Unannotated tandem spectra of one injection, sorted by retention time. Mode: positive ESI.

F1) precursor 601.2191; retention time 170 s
126.1273 <100>
601.2175 <60>
426.1903 <10>
496.7878 <8>
194.0223 <7>
490.8837 <6>
315.0034 <6>
275.1503 <6>
383.9581 <6>
175.9757 <6>
428.1911 <6>
560.0264 <6>
570.5145 <6>
212.0947 <6>

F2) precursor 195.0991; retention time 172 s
135.0439 <100>
164.0672 <62>
156.0629 <58>
78.9990 <48>
99.0406 <45>
138.0632 <45>
172.0369 <42>
172.9919 <42>
172.9559 <39>
135.1104 <30>
95.0844 <24>
160.0395 <24>

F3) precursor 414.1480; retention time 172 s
414.1503 <100>
221.1064 <83>
366.1819 <30>
222.1113 <23>
269.0728 <11>
248.1251 <10>
367.1862 <10>
247.1207 <9>
299.1342 <8>
178.0667 <7>
130.0648 <5>
247.0229 <5>
228.0435 <4>
172.0986 <4>

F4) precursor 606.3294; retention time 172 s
606.3315 <100>
361.6901 <28>
159.0921 <25>
407.2415 <24>
531.7933 <23>
484.7468 <19>
390.2372 <17>
484.2361 <17>
157.1057 <15>
362.1901 <14>
225.1784 <14>
227.1708 <13>
201.1202 <12>
277.1494 <12>

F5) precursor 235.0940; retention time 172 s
235.0944 <100>
149.0097 <14>
188.0717 <12>
163.0283 <12>
134.9247 <11>
195.9369 <11>
111.0325 <10>
113.0214 <10>
97.0665 <9>
139.0757 <9>
167.0231 <9>
174.9637 <9>
213.9293 <9>
183.0311 <8>

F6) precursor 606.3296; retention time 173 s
606.3293 <100>
159.0938 <25>
139.0917 <18>
226.1684 <17>
593.3192 <17>
361.6900 <15>
382.6946 <15>
112.0916 <14>
407.2388 <14>
178.0660 <13>
87.0539 <12>
130.0684 <12>
215.8468 <12>
285.1336 <12>

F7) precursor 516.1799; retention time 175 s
253.0778 <100>
516.1859 <56>
340.1513 <29>
221.1025 <26>
341.1562 <18>
279.0968 <16>
254.0801 <10>
301.9919 <9>
375.2224 <9>
493.2065 <9>
492.0304 <8>
247.1248 <8>
326.9463 <8>
155.0054 <8>

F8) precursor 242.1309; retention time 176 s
168.0574 <100>
242.1318 <77>
186.0688 <34>
170.0545 <16>
169.0607 <8>
115.0528 <6>
151.0296 <5>
188.0665 <5>

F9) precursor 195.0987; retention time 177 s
195.0983 <100>
154.1210 <29>
135.0427 <28>
177.0821 <21>
158.0216 <21>
155.9286 <20>
185.0571 <19>
123.0712 <18>
155.0318 <18>
81.0668 <15>
138.0881 <13>
151.1386 <13>
134.9603 <11>
176.0742 <11>

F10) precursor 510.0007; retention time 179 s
333.1320 <100>
334.1305 <27>
349.1256 <16>
259.0992 <15>
334.0665 <13>
507.1783 <13>
365.0666 <12>
175.9162 <11>
341.2118 <11>
124.0419 <11>
265.0384 <11>
453.3055 <10>
240.0928 <10>
347.1294 <10>

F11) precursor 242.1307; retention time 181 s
168.0570 <100>
170.0551 <35>
186.0692 <32>
195.1008 <16>
225.1581 <15>
99.0806 <14>
223.0383 <14>
102.9466 <14>
229.0741 <13>
202.0674 <13>
172.0662 <12>
115.9774 <12>
105.0688 <11>
138.9848 <11>

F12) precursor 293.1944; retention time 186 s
230.1075 <100>
279.6888 <90>
210.0367 <85>
212.0972 <76>
220.1343 <62>
211.1279 <62>
248.1174 <48>
280.1906 <44>
156.1409 <38>
293.1915 <35>
194.0823 <33>
257.1148 <22>
253.0823 <19>
279.0895 <17>

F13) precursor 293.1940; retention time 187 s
230.1064 <100>
293.1911 <45>
212.0951 <43>
194.0883 <41>
220.1344 <41>
211.1304 <37>
248.1181 <35>
210.0370 <33>
279.6892 <30>
171.0699 <15>
202.1276 <15>
257.1167 <13>
156.1385 <13>
221.1395 <11>

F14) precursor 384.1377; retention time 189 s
205.1317 <100>
384.1371 <39>
183.1498 <36>
221.1076 <26>
336.1719 <9>
156.1371 <7>
222.1105 <7>
178.1228 <7>

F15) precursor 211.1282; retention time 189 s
149.0599 <100>
105.0333 <18>
150.0607 <17>
175.1368 <8>
128.9399 <7>
126.9967 <7>
156.1335 <7>
165.0430 <7>
98.9972 <6>
123.0695 <6>
145.9536 <6>
153.0849 <6>
95.0508 <5>
164.9859 <5>

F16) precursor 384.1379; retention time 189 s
221.1083 <100>
384.1360 <89>
205.1308 <62>
336.1753 <27>
178.0708 <19>
183.1494 <18>
156.1396 <16>
248.1213 <13>
198.0340 <12>
206.1393 <11>
165.0580 <11>
222.1115 <10>
223.1430 <10>
337.1463 <10>

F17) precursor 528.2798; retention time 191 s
86.0950 <100>
132.1020 <89>
251.1498 <68>
245.1856 <49>
406.1897 <41>
528.2843 <31>
166.0629 <27>
234.1226 <27>
110.0717 <24>
223.1582 <20>
454.2300 <19>
438.2319 <18>
526.5067 <18>
453.7394 <17>

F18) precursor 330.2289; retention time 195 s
255.1140 <100>
273.1251 <27>
296.9673 <25>
225.0312 <25>
301.1252 <25>
228.1197 <24>
123.1194 <23>
286.0586 <22>
187.0765 <21>
139.9825 <20>
156.1039 <20>
227.1196 <20>
171.0976 <18>
245.0453 <18>

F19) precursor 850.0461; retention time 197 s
808.0056 <100>
808.9971 <20>
850.0486 <19>
245.9390 <16>
248.9106 <11>
297.9395 <11>
528.5839 <10>
610.3595 <9>
667.2068 <9>
655.9718 <8>
284.1284 <7>
213.1442 <7>
259.9395 <7>
543.9648 <6>

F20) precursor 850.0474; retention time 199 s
808.0025 <100>
850.0443 <31>
809.0116 <22>
245.9377 <13>
675.9808 <13>
655.9759 <9>
810.0127 <9>
807.8953 <9>
472.2588 <8>
676.9932 <8>
256.9723 <8>
411.9571 <8>
847.2634 <7>
166.0310 <7>

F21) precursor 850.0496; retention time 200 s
807.9995 <100>
809.0141 <14>
808.9879 <12>
299.9162 <9>
452.9479 <8>
300.9276 <8>
809.9879 <8>
675.9874 <7>
683.0350 <7>
225.9292 <7>
246.9173 <6>
635.0378 <6>
391.9359 <6>
237.9478 <6>

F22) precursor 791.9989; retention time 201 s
791.9941 <100>
253.0857 <25>
771.7425 <24>
729.8215 <21>
181.1085 <20>
545.2695 <17>
671.9975 <16>
371.1611 <16>
110.0706 <15>
245.9494 <15>
301.1310 <15>
396.1684 <15>
581.4559 <14>
728.0767 <14>

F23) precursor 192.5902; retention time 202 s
162.0737 <100>
113.1077 <87>
151.0549 <22>
168.9550 <18>
174.0589 <17>
180.0767 <15>
183.0262 <15>
131.0845 <15>
148.1067 <14>
174.9892 <12>
177.0640 <12>
168.9914 <11>
161.0956 <11>
185.0369 <10>

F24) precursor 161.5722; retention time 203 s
113.1041 <100>
83.0849 <64>
111.0195 <58>
153.0110 <58>
137.0550 <57>
141.9604 <48>
156.1396 <36>
117.0534 <33>
151.0444 <31>

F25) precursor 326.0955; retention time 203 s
326.0974 <100>
283.0532 <41>
221.1097 <32>
207.0927 <30>
235.0856 <18>
236.0878 <14>
278.1275 <13>
278.0725 <12>
84.0005 <11>
195.0938 <10>
263.0033 <10>
308.9240 <9>
95.0860 <9>
101.0627 <9>

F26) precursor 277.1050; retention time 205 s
277.1028 <100>
142.0219 <11>
167.1024 <10>
187.0599 <10>
78.9780 <9>
196.8686 <9>
105.0328 <9>
156.9926 <8>
187.1110 <8>
219.1650 <8>
233.0461 <7>
249.1044 <7>
99.9856 <6>
209.1138 <6>

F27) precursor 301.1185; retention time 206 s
283.1090 <100>
301.1149 <73>
255.1099 <57>
212.0910 <50>
241.0922 <35>
195.1122 <24>
198.0783 <23>
240.0906 <23>
227.1130 <21>
213.1013 <19>
76.1049 <18>
242.0975 <17>
183.0016 <16>
263.1129 <16>

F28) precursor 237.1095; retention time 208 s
237.1120 <100>
177.0871 <48>
137.0992 <24>
177.1654 <17>
90.9776 <17>
223.1126 <16>
218.0520 <16>
151.1486 <15>
216.0202 <15>
181.0536 <14>
146.9317 <13>
195.0398 <13>
221.1126 <13>
225.0834 <12>

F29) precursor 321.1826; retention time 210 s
303.1747 <100>
321.1857 <61>
168.1022 <61>
126.0892 <35>
196.0994 <34>
162.1228 <29>
237.1146 <28>
293.1790 <26>
178.0868 <25>
253.0724 <25>
184.9633 <24>
134.1115 <24>
304.1736 <23>
233.1503 <21>

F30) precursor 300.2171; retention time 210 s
300.2198 <100>
241.1034 <18>
239.1232 <17>
174.9570 <13>
95.0850 <12>
256.1129 <11>
241.1528 <11>
257.2529 <11>
265.0717 <10>
272.1439 <9>
168.0280 <9>
170.0932 <9>
85.0264 <9>
123.1189 <9>

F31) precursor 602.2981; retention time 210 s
204.0881 <100>
139.0590 <32>
138.0554 <31>
499.0594 <29>
222.0924 <24>
301.1510 <22>
255.1191 <21>
388.1212 <21>
168.0661 <20>
301.1191 <20>
126.0495 <18>
465.5086 <18>
563.1096 <17>
299.1384 <16>

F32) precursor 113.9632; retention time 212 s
113.9634 <100>
90.9430 <8>

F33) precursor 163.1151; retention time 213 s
163.1144 <100>
152.0431 <24>
92.0133 <22>
130.9520 <22>
139.0345 <21>
145.0978 <21>
143.9974 <18>
146.1062 <18>
127.0917 <12>
133.1004 <11>
95.0110 <7>

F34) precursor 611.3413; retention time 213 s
611.3449 <100>
593.3311 <42>
343.1684 <39>
468.2474 <29>
301.1548 <27>
594.3351 <22>
469.2594 <21>
486.2577 <21>
344.1670 <20>
289.1584 <19>
303.1761 <19>
197.1091 <18>
302.9982 <16>
391.0092 <15>

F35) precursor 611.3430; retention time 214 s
468.2509 <100>
611.3481 <92>
344.1761 <84>
593.3267 <59>
469.2561 <34>
594.3247 <34>
285.1629 <22>
166.0855 <16>
258.9208 <16>
434.7395 <15>
186.1183 <14>
478.2137 <14>
446.1732 <14>
226.1421 <14>

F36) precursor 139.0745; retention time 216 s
139.0746 <100>
120.0395 <18>
116.0026 <7>
96.0757 <6>
97.0646 <5>
123.0553 <5>

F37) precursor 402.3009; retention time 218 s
402.3013 <100>
187.1527 <19>
337.0015 <19>
343.0186 <16>
313.2003 <15>
123.1170 <14>
273.1245 <14>
302.0688 <13>
229.1482 <12>
286.2478 <12>
375.0955 <12>
255.1212 <11>
286.1180 <11>
306.9957 <11>

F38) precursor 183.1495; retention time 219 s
156.1388 <100>
183.1514 <75>
141.9596 <29>
159.9674 <27>
161.0113 <15>
163.0477 <12>
84.9604 <12>
160.0751 <12>
128.0482 <11>
138.9691 <11>
144.0043 <10>
125.9759 <10>
100.9914 <9>
99.0828 <9>

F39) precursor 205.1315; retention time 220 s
205.1335 <100>
163.1129 <15>
141.1145 <14>
164.1093 <12>
77.0372 <10>
84.9608 <9>
152.0310 <9>
145.1039 <8>
195.0587 <8>
202.0521 <8>
78.0645 <8>
195.0024 <8>
124.9902 <7>
187.0986 <7>

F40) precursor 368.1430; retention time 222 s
368.1424 <100>
253.0805 <68>
210.0366 <38>
254.0840 <18>
247.1199 <14>
177.0553 <12>
289.2108 <11>
144.0793 <10>
209.1078 <10>
212.0301 <10>
221.1002 <10>
231.1149 <10>
194.9914 <10>
366.2540 <10>

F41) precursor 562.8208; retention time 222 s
560.2669 <100>
561.2644 <30>
362.0332 <13>
120.0803 <11>
542.2505 <11>
194.0981 <11>
423.1704 <10>
89.0623 <10>
252.9388 <10>
83.9789 <9>
529.0098 <9>
332.2380 <9>
445.3546 <9>
337.2036 <9>

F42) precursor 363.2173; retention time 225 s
363.2166 <100>
163.1063 <21>
361.1962 <16>
309.1840 <15>
297.1853 <15>
157.0996 <14>
269.1924 <13>
243.1771 <12>
121.0656 <12>
327.1993 <11>
322.0893 <10>
135.0792 <9>
143.0788 <9>
282.1908 <8>

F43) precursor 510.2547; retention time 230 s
412.2844 <100>
337.2515 <25>
413.2908 <23>
510.2540 <16>
158.0823 <14>
121.1023 <13>
338.2427 <12>
199.1551 <12>
209.1304 <12>
473.9632 <11>
200.1505 <11>
508.2490 <11>
281.1288 <11>
181.0962 <11>

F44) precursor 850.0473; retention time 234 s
807.9983 <100>
850.0450 <40>
808.9919 <22>
675.9874 <13>
359.9414 <10>
563.9602 <10>
753.4205 <10>
358.1215 <10>
698.8555 <8>
370.4528 <8>
544.9753 <7>
451.9510 <7>
291.9422 <7>
293.9163 <7>

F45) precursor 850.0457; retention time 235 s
807.9982 <100>
675.9796 <14>
299.9252 <8>
408.8278 <7>
808.9929 <7>
712.8965 <6>
170.9967 <5>
635.8137 <5>
539.0117 <5>
595.5648 <5>
807.8741 <5>
309.0328 <5>
592.7458 <5>
110.0708 <5>

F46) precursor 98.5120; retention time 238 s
87.0036 <100>
96.0089 <27>
77.9987 <24>

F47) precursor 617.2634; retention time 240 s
540.0009 <100>
480.2095 <92>
481.2142 <82>
248.9838 <81>
227.9296 <63>
477.9939 <61>
299.1404 <59>
315.1332 <59>
185.9498 <53>
227.1112 <52>
558.0176 <51>
290.9395 <50>
243.9450 <48>
490.1728 <48>

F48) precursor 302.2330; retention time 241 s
302.2345 <100>
85.0270 <26>
201.0582 <25>
144.1041 <22>
243.1504 <16>
203.1473 <15>
147.0491 <14>
231.0670 <13>
278.1218 <13>
283.0648 <12>
169.0991 <11>
300.1558 <11>
177.1576 <11>
111.0427 <11>

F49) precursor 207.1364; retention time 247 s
207.1367 <100>
163.0774 <16>
190.0852 <15>
137.0652 <12>
151.0737 <12>
146.1054 <12>
166.9769 <12>
139.0444 <11>
147.0293 <10>
164.1110 <10>
84.9567 <8>
80.9466 <8>
114.1464 <8>
189.0817 <8>

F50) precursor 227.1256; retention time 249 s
227.1259 <100>
135.1228 <9>
83.0496 <8>
193.1665 <8>
84.9599 <8>
119.9747 <8>
139.0078 <7>
156.0686 <7>
191.0934 <7>
172.9470 <7>
150.1357 <6>
125.9865 <6>
167.1045 <6>
81.0738 <6>

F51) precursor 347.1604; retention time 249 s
347.1632 <100>
231.1151 <23>
174.0899 <20>
203.1126 <18>
329.1519 <18>
252.1033 <16>
345.2376 <16>
85.0303 <15>
148.0729 <15>
297.1209 <13>
190.0894 <13>
304.1449 <13>
274.1400 <12>
198.1269 <12>

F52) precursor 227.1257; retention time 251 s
227.1245 <100>
181.9402 <20>
186.9975 <17>
165.1283 <16>
186.9525 <15>
133.0068 <15>
81.0675 <12>
113.9591 <12>
170.0584 <12>
209.0782 <11>
109.1018 <11>
169.0200 <11>
209.1541 <10>
191.0227 <10>

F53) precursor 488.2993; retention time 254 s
488.3019 <100>
313.2117 <15>
426.0686 <15>
310.0273 <14>
348.6536 <14>
289.0445 <13>
285.0275 <13>
377.7279 <12>
194.8725 <11>
426.1639 <11>
179.1393 <11>
297.2430 <11>
397.1641 <11>
430.1272 <11>

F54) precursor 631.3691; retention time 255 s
401.3087 <100>
419.3162 <85>
420.3178 <57>
437.3272 <32>
255.2152 <22>
135.1144 <19>
253.1903 <19>
255.1128 <19>
117.0714 <17>
345.1406 <17>
123.1150 <16>
267.0942 <15>
600.2773 <15>
299.1348 <14>

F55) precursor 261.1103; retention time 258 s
261.1127 <100>
120.0872 <12>
190.1285 <11>
98.9784 <9>
224.0759 <9>
211.0121 <9>
248.0953 <9>
183.0293 <8>
236.8224 <7>
137.0709 <7>
232.9356 <6>
251.0582 <6>
151.0753 <6>
149.0063 <5>

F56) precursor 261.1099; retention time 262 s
261.1097 <100>
240.1134 <9>
164.1543 <8>
230.0640 <8>
93.0715 <8>
167.9727 <6>
203.1006 <6>
219.0052 <5>
135.9475 <5>
180.1082 <5>
177.0494 <5>
244.1235 <5>
139.0728 <5>
205.1234 <5>

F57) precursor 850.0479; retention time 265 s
808.0006 <100>
850.0576 <30>
809.0072 <26>
675.9761 <20>
227.9308 <18>
451.9643 <14>
247.9351 <10>
128.9349 <9>
693.9941 <9>
256.1506 <9>
545.9512 <9>
471.9513 <8>
655.9865 <8>
829.3301 <8>

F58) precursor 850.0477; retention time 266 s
808.0042 <100>
809.0070 <32>
850.0524 <24>
225.9276 <19>
675.9683 <16>
292.9283 <11>
185.9468 <10>
364.2488 <9>
669.6482 <8>
299.9239 <7>
357.9413 <7>
552.1939 <7>
304.9224 <7>
431.9468 <7>

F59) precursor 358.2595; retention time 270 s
358.2613 <100>
145.0458 <15>
81.0685 <14>
85.0284 <11>
312.2080 <11>
155.1433 <9>
148.0738 <9>
211.2522 <7>
267.3208 <7>
174.0831 <7>
201.9043 <7>
156.1430 <7>
156.0646 <7>
185.0637 <7>

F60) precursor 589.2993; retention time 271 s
589.3027 <100>
466.2415 <97>
299.1339 <60>
464.2237 <47>
297.1272 <32>
587.2908 <23>
405.2032 <22>
210.0173 <20>
483.0121 <19>
232.9837 <19>
266.1429 <18>
184.0670 <17>
380.6533 <17>
394.2629 <17>

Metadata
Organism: Homo sapiens
Mass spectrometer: maXis 4G
Preparation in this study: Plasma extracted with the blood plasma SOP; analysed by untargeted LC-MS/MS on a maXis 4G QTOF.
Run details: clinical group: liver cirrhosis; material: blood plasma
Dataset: Nobel twin study blood plasma
Accession: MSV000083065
